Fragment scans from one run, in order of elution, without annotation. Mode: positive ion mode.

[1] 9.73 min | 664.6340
m/z        Rel. Int.
---------------------
646.307    1000
647.266    342
648.300    103
533.232    43
606.223    38
549.182    37
551.249    35
620.303    30
336.184    29
553.272    28

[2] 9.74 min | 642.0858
m/z        Rel. Int.
---------------------
624.295    1000
542.281    274
625.248    254
196.111    117
529.303    89
513.334    75
596.387    71
214.100    54
530.232    54
623.359    54

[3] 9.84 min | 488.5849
m/z        Rel. Int.
---------------------
470.263    1000
471.257    396
264.060    287
332.124    131
472.229    110
290.042    96
320.186    78
454.273    68
452.253    57
265.098    49

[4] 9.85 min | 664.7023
m/z        Rel. Int.
---------------------
646.305    1000
647.300    358
553.251    101
551.305    91
606.274    91
648.280    74
607.231    43
645.326    37
620.193    28
275.234    27

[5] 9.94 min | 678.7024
m/z        Rel. Int.
---------------------
565.243    1000
352.141    488
336.154    436
566.207    270
465.255    176
547.248    174
370.149    159
218.136    135
354.152    123
337.142    113

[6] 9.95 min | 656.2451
m/z        Rel. Int.
---------------------
638.334    1000
543.287    293
610.362    275
639.334    272
527.304    197
509.351    100
511.295    98
407.167    85
528.295    73
513.300    70

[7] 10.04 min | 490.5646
m/z        Rel. Int.
---------------------
472.284    1000
454.268    785
473.259    311
455.280    284
436.284    158
456.296    86
292.057    63
437.310    48
256.060    36
274.150    28

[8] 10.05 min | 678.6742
m/z        Rel. Int.
---------------------
660.313    1000
661.349    413
565.267    260
620.270    159
465.225    124
354.180    86
352.111    81
662.345    81
567.267    74
578.207    58

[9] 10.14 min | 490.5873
m/z        Rel. Int.
---------------------
472.317    1000
454.292    887
473.291    289
455.310    260
436.282    197
292.082    57
256.063    53
437.326    53
456.256    39
316.180    30

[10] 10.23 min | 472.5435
m/z        Rel. Int.
---------------------
454.286    1000
455.256    336
316.147    145
456.233    41
342.110    38
317.157    32
274.056    23
358.191    18
236.046    14
248.149    13

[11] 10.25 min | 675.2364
m/z        Rel. Int.
---------------------
657.367    1000
658.334    651
656.359    326
655.357    226
640.353    136
659.299    134
214.121    70
426.257    67
232.055    48
301.175    45

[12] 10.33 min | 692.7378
m/z        Rel. Int.
---------------------
579.275    1000
336.170    560
565.246    510
352.145    438
366.205    376
580.242    248
479.235    244
218.135    181
674.324    141
370.159    140

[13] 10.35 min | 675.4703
m/z        Rel. Int.
---------------------
657.372    1000
658.386    402
656.343    257
640.309    135
563.232    114
655.386    114
639.322    111
628.300    82
426.270    79
375.281    73

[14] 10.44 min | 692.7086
m/z        Rel. Int.
---------------------
674.328    1000
579.250    479
675.346    442
634.319    345
352.155    343
565.241    266
350.161    250
580.234    166
676.337    127
463.264    114

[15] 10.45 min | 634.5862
m/z        Rel. Int.
---------------------
521.257    1000
336.167    843
549.259    600
421.218    396
308.156    325
522.242    206
449.255    185
337.187    169
550.252    141
218.123    125

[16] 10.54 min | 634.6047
m/z        Rel. Int.
---------------------
336.178    1000
521.222    993
549.268    697
421.199    375
308.118    259
522.261    201
550.262    162
449.212    158
337.190    142
218.115    130

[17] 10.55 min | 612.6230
m/z        Rel. Int.
---------------------
196.125    1000
214.124    446
499.223    365
584.327    191
186.168    178
399.247    177
500.186    133
197.119    106
585.298    65
427.252    61

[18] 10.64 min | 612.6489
m/z        Rel. Int.
---------------------
196.137    1000
584.278    427
499.233    388
214.123    372
399.234    239
500.256    188
186.103    136
197.094    131
286.123    121
585.235    118

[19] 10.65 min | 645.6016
m/z        Rel. Int.
---------------------
628.322    1000
627.391    460
289.254    413
345.260    274
629.365    273
232.115    249
414.313    249
363.302    172
499.297    159
290.231    127

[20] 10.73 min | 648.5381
m/z        Rel. Int.
---------------------
535.246    1000
336.167    703
435.247    468
549.247    417
463.186    372
322.159    300
536.259    229
449.213    175
337.142    136
218.094    124

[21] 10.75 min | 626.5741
m/z        Rel. Int.
---------------------
196.145    1000
214.123    553
598.276    452
513.269    396
413.230    356
385.183    179
514.249    153
427.241    127
210.150    96
186.156    96

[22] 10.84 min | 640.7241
m/z        Rel. Int.
---------------------
196.124    1000
214.115    584
527.249    438
427.228    330
612.332    192
528.235    124
197.112    93
186.146    82
428.247    81
445.183    59

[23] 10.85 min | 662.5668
m/z        Rel. Int.
---------------------
549.257    1000
336.155    941
449.239    330
550.234    267
337.156    167
218.100    135
354.186    102
450.233    67
551.314    42
236.080    34

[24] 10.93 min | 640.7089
m/z        Rel. Int.
---------------------
196.128    1000
214.141    507
527.256    342
427.250    252
612.343    155
197.133    106
528.333    88
215.166    66
186.130    66
314.177    56

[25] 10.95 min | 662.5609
m/z        Rel. Int.
---------------------
336.147    1000
549.262    980
449.197    356
643.330    239
550.230    204
337.133    181
218.104    107
354.090    73
642.416    70
450.245    69

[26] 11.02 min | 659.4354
m/z        Rel. Int.
---------------------
640.332    1000
641.351    535
642.336    367
303.274    170
643.312    148
232.154    104
359.284    62
428.390    57
513.346    56
495.352    39

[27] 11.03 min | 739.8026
m/z        Rel. Int.
---------------------
481.116    1000
640.341    844
641.292    817
499.991    624
523.898    459
594.368    317
593.990    193
482.240    190
737.522    183
480.115    179

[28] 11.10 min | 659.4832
m/z        Rel. Int.
---------------------
640.345    1000
641.297    642
642.309    213
336.159    92
303.326    56
232.116    54
643.353    50
428.310    30
513.336    28
549.270    27

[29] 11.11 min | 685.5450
m/z        Rel. Int.
---------------------
640.297    1000
641.289    278
196.126    164
214.143    73
527.276    56
639.539    37
642.290    34
612.328    34
666.312    25
427.257    24

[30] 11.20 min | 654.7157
m/z        Rel. Int.
---------------------
196.125    1000
210.154    983
214.125    579
541.262    528
441.277    326
527.265    291
228.161    258
626.345    204
427.265    172
542.258    153

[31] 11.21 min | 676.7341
m/z        Rel. Int.
---------------------
563.257    1000
336.165    888
549.256    524
350.160    492
463.266    304
564.247    248
449.258    194
337.181    181
354.149    119
218.090    109

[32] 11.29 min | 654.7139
m/z        Rel. Int.
---------------------
210.136    1000
196.123    865
214.135    516
541.333    315
441.239    277
527.259    270
228.147    241
626.321    189
427.253    124
197.161    90

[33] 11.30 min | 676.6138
m/z        Rel. Int.
---------------------
563.307    1000
336.183    842
350.219    568
549.269    419
463.257    323
564.246    214
337.151    202
449.278    121
354.169    106
550.315    101

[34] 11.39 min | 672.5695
m/z        Rel. Int.
---------------------
654.357    1000
655.320    401
656.326    110
303.263    28
247.047    21
513.386    16

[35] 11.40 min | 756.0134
m/z        Rel. Int.
---------------------
497.127    1000
495.167    913
654.382    533
500.066    529
655.294    515
515.065    490
544.959    481
708.366    445
733.272    436
682.397    427

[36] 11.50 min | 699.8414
m/z        Rel. Int.
---------------------
654.333    1000
655.295    302
210.154    143
196.126    74
214.121    66
656.322    48
626.344    32
228.165    28
441.287    25
541.306    22

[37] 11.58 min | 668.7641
m/z        Rel. Int.
---------------------
210.155    1000
228.133    360
541.256    317
196.122    285
214.141    222
555.275    197
640.357    143
441.270    117
455.242    117
211.192    114

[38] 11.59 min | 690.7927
m/z        Rel. Int.
---------------------
563.283    1000
350.181    906
577.294    607
336.152    404
463.266    282
564.276    254
477.270    213
351.158    165
578.281    157
232.142    140

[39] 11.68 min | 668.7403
m/z        Rel. Int.
---------------------
210.121    1000
228.113    360
541.265    315
196.125    184
211.117    130
640.363    126
441.251    112
555.242    111
214.150    109
455.283    79

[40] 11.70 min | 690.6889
m/z        Rel. Int.
---------------------
350.161    1000
563.297    884
336.179    462
577.250    416
463.266    243
564.267    212
351.205    165
477.269    151
232.154    143
368.197    127

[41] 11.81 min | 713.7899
m/z        Rel. Int.
---------------------
668.352    1000
669.346    275
210.101    172
228.140    49
441.187    48
670.309    38
541.279    32
211.150    25
214.182    23
542.266    23

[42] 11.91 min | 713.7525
m/z        Rel. Int.
---------------------
668.373    1000
669.292    277
210.161    196
541.274    50
228.179    46
670.335    34
441.292    31
640.397    26
211.209    24
214.113    21

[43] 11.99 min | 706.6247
m/z        Rel. Int.
---------------------
579.229    1000
366.135    649
593.245    612
479.201    576
352.126    277
493.215    229
580.213    191
367.116    115
480.191    108
594.235    94

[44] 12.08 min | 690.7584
m/z        Rel. Int.
---------------------
350.160    1000
563.276    862
577.268    515
336.154    348
463.224    242
564.297    205
351.164    174
232.129    165
477.256    152
578.240    147

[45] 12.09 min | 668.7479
m/z        Rel. Int.
---------------------
210.120    1000
541.277    377
228.120    338
441.256    208
214.089    172
455.266    164
555.294    152
196.120    137
640.295    86
211.176    59

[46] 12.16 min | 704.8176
m/z        Rel. Int.
---------------------
577.283    1000
350.163    856
477.243    260
578.279    244
351.171    173
232.129    139
478.285    94
368.223    80
250.109    42
579.323    22

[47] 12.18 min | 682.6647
m/z        Rel. Int.
---------------------
210.133    1000
228.149    389
555.283    306
455.271    216
211.127    108
556.280    91
328.177    60
654.404    55
200.151    55
456.301    54

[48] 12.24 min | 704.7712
m/z        Rel. Int.
---------------------
577.252    1000
350.188    975
477.283    271
578.301    233
232.128    169
351.180    152
368.183    114
478.272    61
250.131    42
579.358    41

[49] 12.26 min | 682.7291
m/z        Rel. Int.
---------------------
210.125    1000
228.128    382
555.273    314
455.260    206
211.157    96
654.339    80
556.270    73
200.127    51
456.264    43
328.179    36

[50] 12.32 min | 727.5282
m/z        Rel. Int.
---------------------
682.367    1000
683.322    289
210.152    220
435.345    131
228.119    86
453.282    81
555.305    79
455.319    51
556.302    43
211.145    38

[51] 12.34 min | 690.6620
m/z        Rel. Int.
---------------------
350.194    1000
563.250    896
682.370    722
577.308    658
336.171    393
463.295    338
351.155    273
564.267    241
232.106    207
210.126    148

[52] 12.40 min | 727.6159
m/z        Rel. Int.
---------------------
682.361    1000
683.332    276
210.157    220
435.295    119
228.154    76
453.324    44
455.286    43
555.231    32
211.124    31
708.387    25

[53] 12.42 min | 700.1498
m/z        Rel. Int.
---------------------
682.406    1000
683.323    431
684.355    41
210.152    27
681.893    27
654.416    21

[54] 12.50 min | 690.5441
m/z        Rel. Int.
---------------------
350.193    1000
563.297    730
577.286    514
682.344    494
336.166    312
463.235    285
564.259    224
232.156    172
351.181    168
578.314    140

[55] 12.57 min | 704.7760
m/z        Rel. Int.
---------------------
577.292    1000
350.181    854
477.277    252
578.266    249
351.167    170
232.170    141
368.174    127
478.287    55
364.225    44
579.243    43

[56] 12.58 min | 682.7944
m/z        Rel. Int.
---------------------
210.143    1000
228.106    322
555.292    312
455.263    206
556.249    134
211.157    99
654.378    81
200.159    62
677.384    37
229.112    36

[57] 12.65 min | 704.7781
m/z        Rel. Int.
---------------------
577.297    1000
350.188    998
578.257    331
477.292    308
351.182    231
368.197    151
232.136    137
478.234    56
352.200    52
250.176    44

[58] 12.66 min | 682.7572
m/z        Rel. Int.
---------------------
210.148    1000
228.123    313
555.302    271
455.268    230
211.131    115
200.089    77
456.236    75
229.100    60
328.132    57
556.267    57

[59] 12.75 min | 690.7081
m/z        Rel. Int.
---------------------
350.186    1000
563.256    946
577.283    610
336.177    476
463.282    334
564.257    275
351.188    204
682.367    172
232.119    167
477.298    143

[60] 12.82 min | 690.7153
m/z        Rel. Int.
---------------------
350.172    1000
563.295    997
577.292    599
336.201    497
463.293    292
564.318    279
232.157    218
351.192    189
682.341    180
578.321    152

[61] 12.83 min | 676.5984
m/z        Rel. Int.
---------------------
563.263    1000
336.158    994
549.265    488
350.150    430
564.256    333
463.280    308
449.247    179
218.102    157
337.153    143
550.235    120

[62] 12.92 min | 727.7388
m/z        Rel. Int.
---------------------
682.391    1000
683.338    266
210.153    218
228.119    93
555.307    69
455.317    49
453.324    41
211.112    34
435.368    33
473.151    31

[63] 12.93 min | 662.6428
m/z        Rel. Int.
---------------------
549.257    1000
336.167    958
550.288    277
449.219    251
337.200    169
218.117    138
354.132    84
450.240    65
551.264    42
236.082    22

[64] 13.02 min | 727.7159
m/z        Rel. Int.
---------------------
682.344    1000
683.353    250
210.131    211
555.321    58
228.106    50
684.376    47
435.335    38
654.384    32
211.177    28
546.493    22

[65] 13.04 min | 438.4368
m/z        Rel. Int.
---------------------
420.253    1000
214.085    326
421.234    297
240.107    106
270.162    80
282.106    65
298.135    34
202.130    31
215.110    31
308.181    25

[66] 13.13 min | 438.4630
m/z        Rel. Int.
---------------------
420.280    1000
421.275    368
214.063    360
240.090    123
270.137    71
282.137    57
215.024    44
308.175    44
298.122    41
242.106    40

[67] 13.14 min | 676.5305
m/z        Rel. Int.
---------------------
563.271    1000
336.144    981
350.172    523
549.257    408
463.264    343
564.265    208
218.067    163
337.162    150
449.285    140
351.209    136

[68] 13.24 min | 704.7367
m/z        Rel. Int.
---------------------
350.178    1000
577.291    994
477.273    304
578.293    278
232.142    185
351.187    169
368.203    95
478.195    61
352.158    41
579.292    37

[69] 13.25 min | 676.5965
m/z        Rel. Int.
---------------------
563.274    1000
336.158    951
350.181    463
549.258    357
463.246    228
564.240    195
337.160    178
449.230    141
550.278    123
218.120    105

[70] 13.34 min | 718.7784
m/z        Rel. Int.
---------------------
591.314    1000
364.216    677
350.171    340
592.278    224
365.187    168
491.275    167
477.268    116
351.225    83
232.115    77
246.130    76

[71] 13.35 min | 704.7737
m/z        Rel. Int.
---------------------
350.195    1000
577.288    987
477.280    311
578.241    244
351.159    156
232.131    122
368.148    114
433.272    101
478.339    63
250.125    39

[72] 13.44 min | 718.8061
m/z        Rel. Int.
---------------------
591.289    1000
364.195    735
350.205    306
592.303    206
365.189    187
491.249    156
382.220    107
477.292    98
232.112    98
246.147    77

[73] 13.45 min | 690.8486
m/z        Rel. Int.
---------------------
563.281    1000
350.178    969
571.380    911
577.292    621
336.166    430
572.395    309
463.284    266
564.281    192
232.106    191
351.137    176

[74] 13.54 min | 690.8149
m/z        Rel. Int.
---------------------
350.180    1000
563.240    937
577.284    561
571.370    534
336.177    436
463.286    296
564.243    197
351.185    193
232.105    168
572.405    137

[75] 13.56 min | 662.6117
m/z        Rel. Int.
---------------------
549.250    1000
336.150    941
449.231    308
550.227    249
337.169    157
218.147    119
380.355    112
354.157    111
551.261    60
450.256    44

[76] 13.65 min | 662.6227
m/z        Rel. Int.
---------------------
549.234    1000
336.160    889
449.217    351
550.276    183
337.148    183
218.098    146
354.142    106
450.280    62
551.348    43
219.100    39

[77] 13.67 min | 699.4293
m/z        Rel. Int.
---------------------
654.337    1000
682.405    218
655.328    208
210.161    133
683.413    102
196.134    92
214.214    49
441.274    33
626.329    31
680.495    29

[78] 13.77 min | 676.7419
m/z        Rel. Int.
---------------------
563.298    1000
336.157    947
549.283    471
350.177    448
463.249    301
564.283    247
337.157    183
449.209    181
550.276    153
354.175    112

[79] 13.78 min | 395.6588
m/z        Rel. Int.
---------------------
377.290    1000
311.232    993
269.166    393
293.226    377
251.167    284
312.209    206
378.294    198
307.222    162
252.094    128
325.239    122

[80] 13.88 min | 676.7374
m/z        Rel. Int.
---------------------
563.265    1000
336.153    811
549.275    561
350.194    549
564.254    260
463.231    211
337.170    140
449.269    124
218.129    120
550.279    117

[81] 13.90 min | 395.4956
m/z        Rel. Int.
---------------------
311.197    1000
377.286    880
293.185    440
269.227    356
312.216    262
378.309    262
251.156    194
307.213    173
253.062    104
325.177    98

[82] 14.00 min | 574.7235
m/z        Rel. Int.
---------------------
556.465    1000
538.480    596
557.465    407
539.482    269
280.284    237
259.300    176
276.283    157
558.524    152
394.288    136
277.287    105

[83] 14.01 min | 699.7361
m/z        Rel. Int.
---------------------
654.339    1000
655.263    318
210.149    108
682.357    79
196.146    68
541.275    39
441.242    32
228.112    30
214.206    28
683.327    25

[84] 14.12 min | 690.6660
m/z        Rel. Int.
---------------------
563.237    1000
350.155    881
577.249    397
336.185    356
463.263    227
564.237    215
351.167    210
477.264    169
578.308    118
232.089    116

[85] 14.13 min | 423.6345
m/z        Rel. Int.
---------------------
405.301    1000
297.235    901
311.234    842
309.252    740
325.251    337
406.351    304
310.225    259
269.211    193
312.207    188
298.249    152

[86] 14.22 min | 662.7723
m/z        Rel. Int.
---------------------
549.263    1000
336.173    912
449.237    280
550.263    195
337.198    173
218.105    139
354.176    106
450.226    65
551.282    58
236.140    38

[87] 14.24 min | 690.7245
m/z        Rel. Int.
---------------------
563.256    1000
350.178    873
336.167    521
577.296    494
463.210    244
564.324    202
232.134    179
351.178    154
578.292    113
477.242    111

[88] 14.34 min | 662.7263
m/z        Rel. Int.
---------------------
549.264    1000
336.144    931
449.246    336
550.264    250
337.161    199
218.094    131
354.165    73
450.245    43
467.223    32
551.218    28

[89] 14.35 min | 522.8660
m/z        Rel. Int.
---------------------
270.287    1000
299.370    327
271.302    181
296.353    105
284.241    59
268.298    57
505.399    47
506.463    42
463.746    31
300.307    27

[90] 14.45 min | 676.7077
m/z        Rel. Int.
---------------------
563.260    1000
336.153    796
549.255    474
350.164    405
463.272    306
564.279    170
337.148    136
550.264    125
218.114    113
449.285    99

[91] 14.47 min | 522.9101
m/z        Rel. Int.
---------------------
270.335    1000
298.354    962
296.350    457
299.322    295
271.299    179
283.171    173
505.246    169
297.342    157
482.187    153
504.332    150

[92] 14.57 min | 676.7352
m/z        Rel. Int.
---------------------
563.265    1000
336.148    785
549.278    417
350.183    368
463.258    269
564.259    224
337.158    160
218.104    128
449.230    110
550.253    95

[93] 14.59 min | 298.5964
m/z        Rel. Int.
---------------------
253.130    1000
281.928    739
252.045    529
280.178    417
270.178    396
281.209    366
245.146    358
257.272    329
263.053    278
149.084    276

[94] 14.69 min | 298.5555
m/z        Rel. Int.
---------------------
278.334    1000
281.173    880
268.334    852
256.144    833
279.023    659
280.068    655
240.240    645
259.897    583
265.991    561
185.178    504

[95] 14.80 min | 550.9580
m/z        Rel. Int.
---------------------
535.377    1000
299.310    468
296.289    317
283.145    146
393.176    140
505.350    137
491.342    85
465.087    83
533.199    73
534.412    70

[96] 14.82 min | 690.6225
m/z        Rel. Int.
---------------------
563.269    1000
350.175    859
577.269    510
336.160    490
463.244    337
564.255    215
351.174    210
232.150    177
368.172    132
578.276    124

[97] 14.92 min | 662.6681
m/z        Rel. Int.
---------------------
549.264    1000
336.130    906
449.233    258
550.249    252
337.151    170
218.095    128
354.142    120
450.280    85
551.257    50
355.133    29

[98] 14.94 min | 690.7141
m/z        Rel. Int.
---------------------
350.182    1000
563.293    997
577.272    553
336.174    479
463.262    364
564.288    240
232.163    184
351.206    165
578.230    126
368.182    112

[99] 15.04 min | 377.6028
m/z        Rel. Int.
---------------------
171.096    1000
159.132    900
157.106    462
197.105    443
253.133    250
185.146    214
142.048    152
251.170    134
252.126    113
160.120    113

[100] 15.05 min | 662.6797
m/z        Rel. Int.
---------------------
549.266    1000
336.143    856
449.241    330
550.245    173
337.159    150
354.163    143
218.118    95
450.195    75
551.274    58
495.229    37

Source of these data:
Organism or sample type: Fungi
MS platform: amaZon X
Preparation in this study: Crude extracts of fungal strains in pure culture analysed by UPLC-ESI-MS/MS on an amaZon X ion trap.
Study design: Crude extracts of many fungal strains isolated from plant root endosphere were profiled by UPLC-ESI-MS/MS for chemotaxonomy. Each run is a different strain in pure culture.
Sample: method: UPLC-ESI-MS/MS, amaZon X; material: crude extract of pure fungal culture; setting: root endosphere isolate
Title: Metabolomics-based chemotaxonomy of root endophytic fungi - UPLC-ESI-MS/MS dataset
